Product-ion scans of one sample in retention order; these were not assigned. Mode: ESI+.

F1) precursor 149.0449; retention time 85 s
73.0475;418
75.0269;241
91.0577;999
93.0371;425
115.9704;224
116.9662;151
121.0284;249
149.0448;474

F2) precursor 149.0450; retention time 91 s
59.9208;116
73.0473;431
75.0265;243
91.0578;999
93.0374;592
115.9702;287
116.9663;184
121.0286;286
138.9862;145
149.0444;727

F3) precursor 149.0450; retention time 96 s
59.9795;82
65.0391;144
73.0475;420
75.0266;209
91.0579;999
93.0372;458
115.9701;209
121.0288;256
149.0450;564

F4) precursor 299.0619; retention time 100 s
86.0965;39
91.0577;72
193.0163;112
205.9822;39
222.9180;78
228.0595;42
266.9987;101
283.0298;177
285.0274;116
299.0616;999

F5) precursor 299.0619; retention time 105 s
86.0970;40
91.0578;69
222.8422;70
222.8655;70
283.0288;256
285.0282;117
299.0615;999

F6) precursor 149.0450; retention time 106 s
73.0472;523
75.0267;417
91.0579;999
93.0374;607
115.9700;368
121.0285;406
121.0392;111
149.0445;585

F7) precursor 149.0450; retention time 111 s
73.0474;397
75.0269;253
91.0579;999
93.0370;417
93.9535;96
115.9704;284
116.9663;119
121.0285;292
149.0444;496

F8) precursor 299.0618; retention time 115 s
70.0659;45
73.0475;41
86.0971;54
91.0580;66
141.0156;41
152.8118;40
220.1733;96
220.2049;116
254.9202;46
266.9988;59
283.0303;192
285.0256;107
299.0617;999

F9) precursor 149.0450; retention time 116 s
65.0391;109
70.0742;87
73.0476;447
75.0266;228
91.0580;999
93.0374;604
109.9631;105
115.9702;235
116.9661;122
121.0284;337
121.0380;123
138.9865;119
149.0448;515

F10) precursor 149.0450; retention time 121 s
73.0473;484
75.0267;194
91.0579;999
93.0372;493
115.9707;212
121.0283;274
138.9868;130
149.0451;522

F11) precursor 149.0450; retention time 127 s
54.9509;53
65.0392;72
73.0475;457
75.0267;241
79.9495;62
91.0579;999
93.0373;396
114.0750;52
115.9699;129
121.0284;171
121.0394;56
125.1213;62
149.0446;452

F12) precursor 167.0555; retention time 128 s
101.0639;211
104.0577;232
117.9332;200
121.0844;263
139.1234;245
167.0557;999

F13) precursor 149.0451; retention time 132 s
65.0394;88
73.0474;480
75.0267;323
91.0579;999
93.0372;601
115.9702;194
116.9661;135
121.0287;229
146.0941;88
149.0445;594

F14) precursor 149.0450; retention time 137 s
73.0472;484
75.0268;320
86.9764;116
91.0581;999
93.0368;500
115.9704;200
116.9666;142
121.0287;467
138.9867;125
149.0447;507

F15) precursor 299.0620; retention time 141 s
70.0657;52
91.0579;64
222.8435;172
256.8335;55
261.9540;56
283.0292;260
285.0284;101
299.0615;999

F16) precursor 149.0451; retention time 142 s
73.0474;490
75.0268;170
91.0579;999
93.0375;477
97.0056;104
115.9704;191
121.0286;226
149.0448;489

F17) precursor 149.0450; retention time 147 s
65.0395;129
73.0474;428
75.0269;290
91.0580;999
93.0371;583
115.9708;227
116.9663;137
121.0287;390
121.0396;156
149.0451;475

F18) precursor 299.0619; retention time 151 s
86.0969;69
104.0921;55
112.0961;51
131.0228;61
220.1665;60
220.1915;310
242.0126;60
283.0300;192
285.0278;90
299.0614;999

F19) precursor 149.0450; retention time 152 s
73.0475;583
75.0268;371
91.0580;999
93.0372;644
115.9702;129
121.0284;341
149.0444;612

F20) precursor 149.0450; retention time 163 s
62.9265;113
65.0395;140
73.0473;476
75.0267;185
78.0199;126
78.9705;108
80.0424;129
91.0579;999
93.0369;493
115.9699;250
121.0283;360
121.0392;135
149.0451;685

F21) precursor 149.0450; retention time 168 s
65.0389;147
73.0473;467
75.0268;301
91.0579;999
93.0370;434
115.9705;175
116.9660;156
121.0284;333
133.0147;113
138.9860;152
142.1870;122
149.0448;487

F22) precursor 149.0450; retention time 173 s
65.0392;107
73.0473;425
75.0266;287
78.0077;116
91.0580;999
93.0374;472
115.9700;169
116.9656;169
121.0290;571
121.0378;95
149.0445;530

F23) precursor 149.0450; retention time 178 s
73.0476;524
75.0268;269
91.0579;999
93.0374;505
121.0288;261
149.0450;438

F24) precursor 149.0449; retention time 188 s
73.0473;420
75.0267;223
91.0581;999
93.0375;489
115.9704;164
121.0285;276
149.0452;500

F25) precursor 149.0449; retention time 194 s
73.0473;721
74.0227;129
75.0270;254
91.0577;999
93.0373;574
103.9082;117
121.0283;371
136.9525;115
138.9858;164
149.0448;675

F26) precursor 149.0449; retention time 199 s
65.0391;124
73.0475;449
73.8973;82
73.9955;84
75.0266;290
91.0579;999
93.0369;350
115.9700;161
121.0286;364
142.1423;112
149.0449;464

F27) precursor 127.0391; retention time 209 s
53.0393;63
55.0186;114
71.0497;93
72.9304;36
81.0341;104
82.9579;34
86.0970;53
99.0447;97
109.0287;87
127.0392;999

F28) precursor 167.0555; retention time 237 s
54.8239;270
55.5587;291
58.8257;283
62.4393;294
79.5752;377
167.0554;999

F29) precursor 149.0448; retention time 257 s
65.0391;156
73.0473;502
75.0266;381
91.0580;999
93.0368;469
121.0290;566
121.0385;173
149.0447;427

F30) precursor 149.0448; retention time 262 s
73.0474;503
75.0266;331
91.0578;999
93.0370;372
115.9704;169
121.0285;419
121.0397;133
149.0445;632

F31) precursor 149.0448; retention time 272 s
73.0474;451
75.0266;366
91.0579;999
93.0369;451
121.0287;465
121.0384;133
149.0444;532

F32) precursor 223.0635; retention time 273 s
73.0474;290
91.0579;475
93.0556;206
142.9684;201
146.0476;213
207.0321;250
223.0639;999

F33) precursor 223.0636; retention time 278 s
65.9461;301
73.0476;315
91.0576;999
93.0543;296
149.0232;842
223.0635;740

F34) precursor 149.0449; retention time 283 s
65.0392;177
73.0474;629
75.0266;247
91.0578;999
93.0368;432
121.0285;540
121.0387;185
121.0640;120
149.0445;510

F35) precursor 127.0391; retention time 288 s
53.0392;75
55.0185;124
58.0659;43
71.0496;143
76.0812;42
81.0336;107
86.0969;48
99.0447;86
109.0289;47
127.0392;999

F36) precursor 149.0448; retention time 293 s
51.0071;103
56.0856;118
63.9885;117
73.0474;364
75.0266;377
91.0576;999
93.0369;354
121.0285;414
149.0447;665

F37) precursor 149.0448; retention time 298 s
65.0392;169
65.0848;96
73.0475;490
75.0266;341
86.9634;104
91.0579;999
93.0369;431
121.0287;520
149.0440;543

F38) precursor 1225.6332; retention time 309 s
120.9662;119
195.0031;76
206.0187;77
210.0735;83
228.0842;227
246.0953;133
290.0403;263
299.2580;360
308.0511;94
326.0616;93
339.2509;43
401.2061;291
419.2166;999
462.2563;128
504.2675;111
570.2763;41
588.2908;409
606.3035;112
624.3121;879

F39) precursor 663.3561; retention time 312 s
56.8971;50
56.9184;37
189.0840;46
198.1918;44
303.3155;51
473.7905;47
663.3548;999

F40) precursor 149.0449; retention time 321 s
51.9004;124
65.0392;176
73.0473;506
75.0265;294
91.0579;999
93.0368;457
99.0520;118
121.0290;600
121.0385;163
149.0450;514

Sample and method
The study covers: Botrytis cinerea, Bacillus subtilis
Acquired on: Q Exactive HF
Preparation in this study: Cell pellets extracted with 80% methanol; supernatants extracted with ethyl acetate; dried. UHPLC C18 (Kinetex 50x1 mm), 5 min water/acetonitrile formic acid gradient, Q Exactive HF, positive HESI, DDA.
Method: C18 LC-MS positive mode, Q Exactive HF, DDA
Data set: Botrytis-Bacillus - Interaction
Repository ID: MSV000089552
